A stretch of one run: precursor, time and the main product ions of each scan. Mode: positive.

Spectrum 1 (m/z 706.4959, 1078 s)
383.1471 (6), 439.2104 (32), 495.1476 (2), 495.1882 (3), 495.2734 (100), 551.3373 (30), 607.4002 (4)

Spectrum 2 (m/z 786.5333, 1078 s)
122.0962 (3), 123.0913 (3), 124.0867 (77), 184.0732 (3), 383.1409 (6), 439.2034 (31), 495.2661 (100), 551.3287 (26), 607.3897 (4)

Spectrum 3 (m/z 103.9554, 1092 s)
58.0650 (27), 59.0729 (6), 60.0805 (100), 62.9288 (86)

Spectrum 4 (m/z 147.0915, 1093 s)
64.9274 (100), 105.9542 (10), 123.9649 (15), 147.0924 (3)

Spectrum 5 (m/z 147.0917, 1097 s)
64.9269 (100), 105.9535 (11), 123.9641 (15)

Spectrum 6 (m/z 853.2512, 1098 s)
91.0577 (47), 149.0457 (44), 223.0651 (30), 225.0444 (33), 268.9803 (30), 285.0122 (100), 286.0129 (64), 287.0100 (61), 299.0641 (67), 300.0649 (52), 301.0624 (45), 355.0723 (63), 356.0730 (61), 357.0707 (60), 358.0711 (32), 359.0308 (56), 360.0315 (56), 361.0290 (55)

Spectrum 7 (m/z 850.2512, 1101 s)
91.0573 (19), 149.0448 (26), 167.0555 (11), 221.0846 (6), 223.0639 (22), 225.0431 (28), 227.0223 (9), 268.9785 (27), 281.0516 (31), 283.0307 (6), 285.0098 (100), 299.0618 (65), 324.9863 (8), 341.0178 (26), 342.9967 (5), 344.9758 (8), 355.0694 (81), 359.0279 (72)

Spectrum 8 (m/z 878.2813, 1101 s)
137.0001 (10), 211.0190 (9), 212.0201 (2), 285.0080 (2), 285.0387 (4), 286.0392 (2), 355.0668 (2), 359.0558 (8), 360.0575 (4), 433.0760 (3), 434.0758 (2), 467.1012 (17), 468.1022 (21), 541.1197 (61), 542.1205 (100), 615.1382 (7), 616.1392 (17)

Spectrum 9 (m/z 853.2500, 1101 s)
91.0569 (43), 149.0444 (43), 223.0634 (28), 225.0425 (33), 281.0511 (29), 285.0096 (100), 286.0099 (58), 287.0074 (58), 299.0615 (64), 300.0621 (46), 301.0592 (39), 355.0690 (57), 356.0696 (60), 357.0671 (54), 358.0671 (31), 359.0276 (50), 360.0278 (51), 361.0254 (48)

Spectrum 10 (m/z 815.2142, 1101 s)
91.0571 (37), 149.0447 (61), 167.0554 (26), 221.0846 (49), 225.0432 (37), 227.0233 (10), 239.0950 (41), 268.9786 (25), 281.0520 (45), 283.0312 (12), 285.0102 (98), 299.0621 (100), 303.0212 (11), 324.9866 (10), 344.9763 (35), 355.0700 (43), 359.0281 (28), 418.9940 (17)

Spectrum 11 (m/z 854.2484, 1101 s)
91.0571 (50), 167.0553 (35), 225.0428 (29), 285.0103 (70), 286.0107 (48), 287.0078 (85), 299.0619 (83), 300.0626 (50), 301.0599 (77), 355.0698 (41), 356.0704 (38), 357.0676 (77), 358.0685 (30), 359.0279 (49), 360.0288 (42), 361.0261 (100), 362.0264 (37), 363.0245 (27)

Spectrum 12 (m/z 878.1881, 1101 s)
137.0003 (8), 211.0190 (8), 285.0086 (5), 285.0403 (4), 299.0617 (3), 355.0693 (6), 359.0589 (4), 360.0569 (3), 433.0778 (4), 434.0784 (3), 467.1013 (18), 468.1023 (19), 541.1199 (63), 542.0248 (3), 542.1202 (100), 542.2176 (2), 615.1374 (7), 616.1398 (14)

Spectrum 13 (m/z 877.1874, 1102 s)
137.0002 (6), 211.0190 (7), 285.0378 (4), 359.0566 (7), 433.0752 (5), 467.1015 (20), 541.1201 (100), 541.2157 (2), 615.1385 (12)

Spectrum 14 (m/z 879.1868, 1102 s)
126.9830 (2), 135.1148 (2), 136.9999 (9), 137.0113 (2), 211.0188 (9), 285.0392 (5), 359.0572 (5), 467.1015 (12), 468.1001 (5), 469.0992 (17), 541.1193 (56), 542.1197 (38), 543.1183 (100), 615.1345 (4), 617.1379 (13)

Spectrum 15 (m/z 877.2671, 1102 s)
137.0005 (4), 211.0195 (6), 285.0391 (3), 359.0569 (7), 433.0743 (5), 467.1013 (21), 541.1197 (100), 615.1378 (13)

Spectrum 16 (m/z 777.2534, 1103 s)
91.0577 (64), 149.0457 (44), 225.0444 (39), 268.9808 (34), 285.0122 (100), 286.0128 (82), 287.0102 (82), 299.0643 (79), 300.0650 (66), 301.0619 (51), 355.0725 (58), 356.0734 (78), 357.0709 (76), 358.0705 (50), 359.0309 (54), 360.0313 (66), 361.0291 (65), 362.0294 (40)

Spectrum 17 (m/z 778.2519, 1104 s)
91.0577 (52), 149.0457 (41), 283.0513 (31), 285.0118 (84), 286.0128 (49), 287.0101 (99), 299.0641 (49), 300.0647 (35), 301.0618 (71), 355.0721 (37), 356.0734 (35), 357.0705 (100), 358.0701 (44), 359.0706 (28), 360.0314 (36), 361.0291 (82), 362.0287 (32), 363.0274 (30)

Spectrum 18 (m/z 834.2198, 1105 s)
91.0570 (20), 114.0729 (5), 149.0447 (16), 167.0559 (5), 223.0637 (33), 225.0433 (48), 227.0210 (6), 266.9983 (6), 268.9787 (22), 281.0519 (37), 283.0298 (8), 285.0101 (100), 299.0623 (96), 303.0203 (16), 341.0178 (17), 355.0697 (88), 359.0285 (54), 568.3003 (5)

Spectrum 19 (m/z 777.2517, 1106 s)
91.0577 (63), 149.0456 (40), 225.0444 (39), 285.0121 (100), 286.0125 (78), 287.0099 (79), 288.0100 (35), 299.0641 (73), 300.0650 (63), 301.0622 (53), 355.0722 (58), 356.0730 (69), 357.0705 (68), 358.0710 (45), 359.0308 (50), 360.0313 (53), 361.0291 (66), 362.0291 (32)

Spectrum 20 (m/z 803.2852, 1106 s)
110.1504 (5), 135.0214 (12), 209.0400 (23), 227.1344 (8), 283.0601 (12), 357.0780 (22), 358.0818 (10), 359.0770 (16), 467.1018 (31), 468.1028 (17), 469.1009 (53), 541.1212 (34), 542.1188 (41), 543.1193 (100)

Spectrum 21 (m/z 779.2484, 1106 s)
91.0569 (73), 149.0445 (39), 270.9758 (34), 285.0098 (50), 286.0102 (59), 287.0081 (100), 288.0068 (57), 289.0058 (46), 300.0630 (45), 301.0601 (80), 302.0599 (35), 356.0699 (47), 357.0676 (79), 358.0671 (69), 359.0659 (33), 361.0260 (75), 362.0261 (49), 363.0244 (34)

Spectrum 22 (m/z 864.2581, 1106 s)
91.0571 (24), 149.0444 (18), 167.0557 (21), 223.0634 (15), 225.0430 (32), 227.0212 (14), 237.0793 (100), 239.0952 (19), 262.9623 (8), 267.2289 (10), 268.9781 (20), 285.0096 (75), 299.0625 (88), 344.9763 (19), 355.0698 (79), 359.0284 (97), 405.9622 (8), 675.6852 (9)

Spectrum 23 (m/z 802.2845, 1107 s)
88.9357 (3), 98.8564 (3), 135.0215 (6), 144.0803 (5), 152.1901 (5), 209.0391 (19), 283.0601 (17), 284.0587 (8), 298.2970 (8), 357.0773 (30), 358.0782 (25), 467.1025 (38), 468.1029 (44), 541.1189 (43), 542.1211 (100), 553.8168 (7), 616.1430 (9)

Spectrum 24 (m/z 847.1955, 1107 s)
108.9076 (3), 158.9578 (4), 185.7894 (4), 209.0406 (6), 236.2570 (4), 283.0594 (12), 357.0774 (41), 467.1016 (54), 541.1202 (100), 542.1006 (6), 615.1356 (6), 779.2070 (61), 791.2783 (5)

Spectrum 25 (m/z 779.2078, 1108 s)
91.0571 (47), 149.0448 (27), 270.9754 (26), 285.0106 (37), 286.0105 (51), 287.0081 (84), 288.0083 (41), 299.0630 (26), 300.0631 (39), 301.0602 (52), 302.0604 (32), 357.0681 (55), 358.0685 (55), 359.0662 (26), 361.0263 (46), 362.0264 (41), 363.0245 (33), 779.2070 (100)

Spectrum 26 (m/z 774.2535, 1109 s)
91.0572 (39), 149.0448 (25), 223.0639 (22), 225.0431 (34), 268.9789 (31), 269.9789 (15), 281.0518 (32), 282.0523 (18), 285.0104 (100), 286.0108 (53), 299.0621 (71), 300.0629 (42), 341.0182 (23), 342.0187 (19), 355.0699 (69), 356.0705 (62), 359.0285 (65), 360.0291 (50)

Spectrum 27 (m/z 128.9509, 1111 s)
55.9345 (19), 59.0604 (3), 60.9304 (2), 62.0186 (18), 62.9900 (3), 69.0448 (100), 69.0697 (3), 69.9336 (32), 70.9418 (6), 71.9294 (16), 72.9370 (7), 87.9446 (4), 88.9523 (4), 105.9551 (9), 122.0195 (4)

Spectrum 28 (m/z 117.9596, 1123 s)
58.0649 (100), 59.0727 (67), 59.9300 (9), 72.9369 (2), 76.9327 (21), 94.9432 (12)

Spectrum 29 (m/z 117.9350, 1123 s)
58.0648 (100), 59.0727 (64), 59.9299 (10), 72.9367 (2), 76.9326 (24), 94.9432 (13)

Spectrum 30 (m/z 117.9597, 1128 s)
58.0649 (100), 59.0727 (64), 59.9300 (11), 72.9368 (2), 76.9326 (24), 94.9432 (12)

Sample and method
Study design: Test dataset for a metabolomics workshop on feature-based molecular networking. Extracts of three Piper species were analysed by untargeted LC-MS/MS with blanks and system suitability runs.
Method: Orbitrap ID-X, LC-MS/MS
Run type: blank
Data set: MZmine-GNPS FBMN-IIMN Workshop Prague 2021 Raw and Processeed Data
